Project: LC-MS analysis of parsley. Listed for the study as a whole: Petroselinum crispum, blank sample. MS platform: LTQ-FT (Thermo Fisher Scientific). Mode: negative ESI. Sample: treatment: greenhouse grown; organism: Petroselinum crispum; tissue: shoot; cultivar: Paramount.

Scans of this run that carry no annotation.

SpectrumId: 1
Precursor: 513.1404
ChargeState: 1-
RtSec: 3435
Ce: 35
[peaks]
162.971:0.485
164.071:0.259
165.036:0.139
187.083:0.044
325.205:0.032
326.281:0.065
327.123:0.062
349.132:0.390
350.153:0.716
351.202:1.000
368.193:0.024
369.200:0.039
469.239:0.063
470.432:0.145
471.300:0.539
//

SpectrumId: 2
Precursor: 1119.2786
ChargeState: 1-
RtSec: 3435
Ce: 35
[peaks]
846.333:1.000
933.505:0.036
990.390:0.339
1026.438:0.033
1075.595:0.029
1101.395:0.427
//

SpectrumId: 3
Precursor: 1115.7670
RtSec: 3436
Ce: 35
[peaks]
513.473:1.000
557.181:0.347
587.424:0.109
1023.242:0.163
1028.901:0.343
//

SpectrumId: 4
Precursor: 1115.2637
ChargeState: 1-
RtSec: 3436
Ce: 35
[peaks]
935.411:1.000
//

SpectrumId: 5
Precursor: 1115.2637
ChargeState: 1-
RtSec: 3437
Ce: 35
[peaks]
505.315:0.983
600.380:0.313
1071.949:1.000
//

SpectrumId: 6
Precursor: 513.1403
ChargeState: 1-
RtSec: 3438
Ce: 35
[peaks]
163.067:0.497
164.018:0.396
165.039:0.162
325.091:0.049
326.207:0.051
327.097:0.063
349.167:0.496
350.143:0.845
351.157:1.000
368.235:0.040
369.241:0.043
469.252:0.051
470.158:0.148
471.183:0.517
//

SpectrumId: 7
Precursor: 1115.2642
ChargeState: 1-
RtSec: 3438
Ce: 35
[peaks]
557.149:1.000
1027.199:0.971
1073.202:0.193
1085.331:0.237
//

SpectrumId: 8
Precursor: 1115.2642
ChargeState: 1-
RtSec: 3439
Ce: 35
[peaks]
800.299:1.000
1028.007:0.771
1071.833:0.774
//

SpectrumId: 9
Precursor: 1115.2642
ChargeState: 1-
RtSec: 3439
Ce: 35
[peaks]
672.447:1.000
761.333:0.339
791.199:0.325
841.363:0.086
923.526:0.133
941.482:0.250
1029.409:0.195
1073.551:0.109
//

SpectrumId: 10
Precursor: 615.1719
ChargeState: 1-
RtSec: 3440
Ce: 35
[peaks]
307.219:0.162
325.128:0.081
349.231:0.070
389.128:0.047
425.161:0.118
427.257:0.528
451.122:0.168
469.182:1.000
471.198:0.879
509.212:0.198
513.192:0.255
553.086:0.165
571.129:0.082
//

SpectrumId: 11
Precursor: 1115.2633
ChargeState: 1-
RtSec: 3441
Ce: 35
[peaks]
564.212:0.091
700.527:0.153
757.646:0.098
971.552:0.452
972.464:0.074
977.470:0.098
996.311:0.139
1016.689:0.269
1026.538:0.187
1028.135:1.000
1036.343:0.116
//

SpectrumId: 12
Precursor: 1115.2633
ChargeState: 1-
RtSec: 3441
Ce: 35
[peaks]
447.243:0.226
545.352:0.147
558.823:0.215
696.325:0.274
727.192:0.269
799.559:0.149
817.031:0.136
918.250:0.116
1029.122:0.759
1057.459:0.091
1072.216:0.320
1073.394:1.000
1099.727:0.136
//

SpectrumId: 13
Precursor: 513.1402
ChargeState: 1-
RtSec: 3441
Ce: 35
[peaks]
163.002:0.463
164.134:0.237
187.021:0.023
325.260:0.043
326.167:0.054
349.172:0.678
350.197:1.000
469.241:0.073
470.250:0.515
//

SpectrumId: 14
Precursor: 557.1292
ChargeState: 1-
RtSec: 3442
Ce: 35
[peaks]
473.121:0.030
513.302:0.072
514.178:0.177
515.151:1.000
//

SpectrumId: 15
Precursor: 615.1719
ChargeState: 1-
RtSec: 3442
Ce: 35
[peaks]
307.222:0.175
325.201:0.092
349.220:0.091
389.197:0.055
425.217:0.121
427.286:0.486
451.208:0.223
469.160:1.000
471.157:0.862
509.198:0.175
513.207:0.246
553.049:0.195
571.232:0.053
597.292:0.021
//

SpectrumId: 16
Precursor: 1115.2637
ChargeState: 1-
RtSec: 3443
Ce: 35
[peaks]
605.301:0.219
617.235:0.062
678.370:0.202
717.263:0.051
844.496:0.113
874.357:0.113
903.332:0.091
941.412:0.046
953.128:0.240
963.311:0.137
973.482:0.045
986.566:0.102
1021.147:0.045
1027.410:0.057
1028.897:1.000
1029.624:0.183
1030.618:0.168
1057.380:0.220
//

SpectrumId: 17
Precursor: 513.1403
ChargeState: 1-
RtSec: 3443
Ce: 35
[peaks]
162.977:0.594
164.110:0.278
187.128:0.022
325.216:0.071
326.192:0.086
349.292:1.000
350.147:0.984
367.156:0.023
368.168:0.027
469.179:0.090
470.221:0.541
//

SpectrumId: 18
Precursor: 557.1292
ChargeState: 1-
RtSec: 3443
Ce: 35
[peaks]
473.249:0.026
513.183:0.060
514.362:0.268
515.182:1.000
//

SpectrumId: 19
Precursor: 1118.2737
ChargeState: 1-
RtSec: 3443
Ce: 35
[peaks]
399.102:0.275
545.033:0.244
599.712:0.535
719.095:0.245
973.885:0.663
989.415:0.424
1029.458:0.783
1030.364:0.776
1041.129:0.745
1073.670:1.000
1100.250:0.484
//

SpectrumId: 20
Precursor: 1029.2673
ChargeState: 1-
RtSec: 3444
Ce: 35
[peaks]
469.158:0.555
564.427:0.208
823.454:0.508
837.401:0.187
867.467:0.314
917.593:0.250
985.016:1.000
1011.212:0.446
//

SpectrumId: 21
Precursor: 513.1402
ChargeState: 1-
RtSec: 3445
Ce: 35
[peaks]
162.996:0.529
164.112:0.267
187.078:0.020
325.095:0.055
326.180:0.072
349.153:0.646
350.225:1.000
368.128:0.030
469.169:0.052
470.272:0.594
//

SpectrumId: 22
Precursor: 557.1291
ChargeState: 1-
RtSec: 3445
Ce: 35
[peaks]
473.266:0.021
513.133:0.064
515.086:1.000
//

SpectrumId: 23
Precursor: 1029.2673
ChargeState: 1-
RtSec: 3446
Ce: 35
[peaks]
587.403:0.085
720.597:0.098
801.096:0.041
853.537:0.136
908.985:0.116
983.252:0.054
985.256:1.000
//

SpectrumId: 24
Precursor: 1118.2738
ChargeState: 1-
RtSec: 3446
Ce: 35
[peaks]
557.303:0.094
563.369:0.072
591.444:0.201
596.550:0.054
633.590:0.177
791.648:0.144
817.571:0.131
861.743:0.125
865.804:0.248
868.415:0.067
955.708:0.078
966.339:0.262
972.311:0.219
1002.254:0.232
1030.470:0.725
1055.805:0.223
1068.801:0.107
1074.139:1.000
1086.296:0.130
1100.528:0.078
//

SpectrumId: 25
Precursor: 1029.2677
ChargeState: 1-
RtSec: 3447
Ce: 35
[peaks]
586.953:0.022
625.251:0.043
635.175:0.072
823.307:0.070
849.591:0.026
866.672:0.063
943.359:0.052
966.827:0.093
985.080:1.000
//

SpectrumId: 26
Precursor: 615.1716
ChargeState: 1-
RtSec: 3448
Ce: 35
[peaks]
307.289:0.137
308.197:0.141
325.187:0.052
326.047:0.058
349.095:0.063
350.053:0.058
367.108:0.026
389.200:0.028
390.245:0.043
408.255:0.022
425.161:0.052
426.091:0.109
427.172:0.183
428.275:0.415
451.042:0.107
452.197:0.213
454.253:0.022
469.179:0.356
470.190:0.901
471.275:0.340
472.204:1.000
509.381:0.055
510.223:0.217
513.364:0.058
514.145:0.269
543.775:0.039
553.144:0.033
554.177:0.242
564.783:0.026
570.088:0.048
572.239:0.100
594.151:0.021
598.137:0.026
//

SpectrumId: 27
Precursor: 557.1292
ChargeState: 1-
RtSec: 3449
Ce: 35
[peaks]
471.172:0.033
513.103:1.000
//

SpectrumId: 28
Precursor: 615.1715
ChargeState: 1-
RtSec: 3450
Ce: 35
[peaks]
307.219:0.102
308.151:0.140
325.060:0.098
326.198:0.056
349.149:0.079
350.109:0.077
389.302:0.029
390.272:0.052
425.059:0.077
426.213:0.125
427.315:0.158
428.295:0.416
451.217:0.114
452.169:0.219
469.300:0.485
470.196:0.951
471.252:0.374
472.252:1.000
509.241:0.035
510.290:0.283
513.114:0.063
514.278:0.298
521.889:0.020
543.657:0.065
553.259:0.031
554.195:0.251
570.016:0.087
571.644:0.040
572.338:0.101
598.411:0.042
//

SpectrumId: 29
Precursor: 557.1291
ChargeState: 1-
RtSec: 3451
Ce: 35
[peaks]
471.243:0.034
513.159:1.000
//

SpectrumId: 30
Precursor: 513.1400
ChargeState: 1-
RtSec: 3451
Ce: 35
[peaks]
162.973:0.457
325.148:0.062
349.107:1.000
367.118:0.023
469.155:0.381
//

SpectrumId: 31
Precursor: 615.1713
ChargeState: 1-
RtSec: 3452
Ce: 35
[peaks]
307.203:0.151
308.189:0.111
325.320:0.070
326.385:0.029
349.175:0.060
350.317:0.065
368.083:0.028
389.307:0.034
390.286:0.062
410.257:0.024
425.208:0.083
426.157:0.097
427.246:0.165
428.184:0.431
451.204:0.100
452.211:0.208
469.308:0.389
470.197:1.000
471.330:0.380
472.248:0.857
509.462:0.039
510.355:0.193
513.295:0.078
514.158:0.235
521.799:0.051
542.681:0.024
543.846:0.063
554.122:0.256
569.966:0.094
572.253:0.150
594.015:0.053
//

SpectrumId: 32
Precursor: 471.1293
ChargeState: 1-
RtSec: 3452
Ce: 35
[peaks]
145.039:0.093
146.049:0.054
162.991:0.709
164.106:0.353
186.941:0.025
289.060:0.048
290.208:0.022
307.136:0.938
308.134:1.000
325.169:0.392
326.195:0.446
427.241:0.099
428.233:0.593
//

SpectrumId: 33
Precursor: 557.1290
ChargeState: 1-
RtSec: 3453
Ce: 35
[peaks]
471.149:0.029
513.124:1.000
//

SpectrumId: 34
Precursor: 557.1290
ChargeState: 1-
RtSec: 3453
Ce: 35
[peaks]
471.159:0.026
513.122:1.000
//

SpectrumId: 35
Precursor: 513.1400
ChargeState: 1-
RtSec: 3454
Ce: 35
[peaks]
163.083:0.425
325.175:0.049
349.123:1.000
367.166:0.026
469.248:0.337
//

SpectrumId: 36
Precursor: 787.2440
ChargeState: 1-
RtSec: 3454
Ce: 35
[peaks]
269.119:0.081
587.209:1.000
605.189:0.089
//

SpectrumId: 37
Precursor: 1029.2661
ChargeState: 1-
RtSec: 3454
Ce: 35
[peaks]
698.296:0.035
744.421:0.048
825.567:0.047
934.518:0.023
944.163:0.053
966.533:0.046
986.094:1.000
998.320:0.027
//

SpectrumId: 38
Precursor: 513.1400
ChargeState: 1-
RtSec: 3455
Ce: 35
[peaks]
163.084:0.434
187.064:0.025
325.179:0.044
349.181:1.000
367.133:0.021
469.192:0.309
//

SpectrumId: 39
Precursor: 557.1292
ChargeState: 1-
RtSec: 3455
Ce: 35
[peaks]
513.105:1.000
514.121:0.028
//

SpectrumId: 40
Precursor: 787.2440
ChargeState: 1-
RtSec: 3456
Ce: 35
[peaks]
269.052:0.077
587.122:1.000
605.140:0.082
//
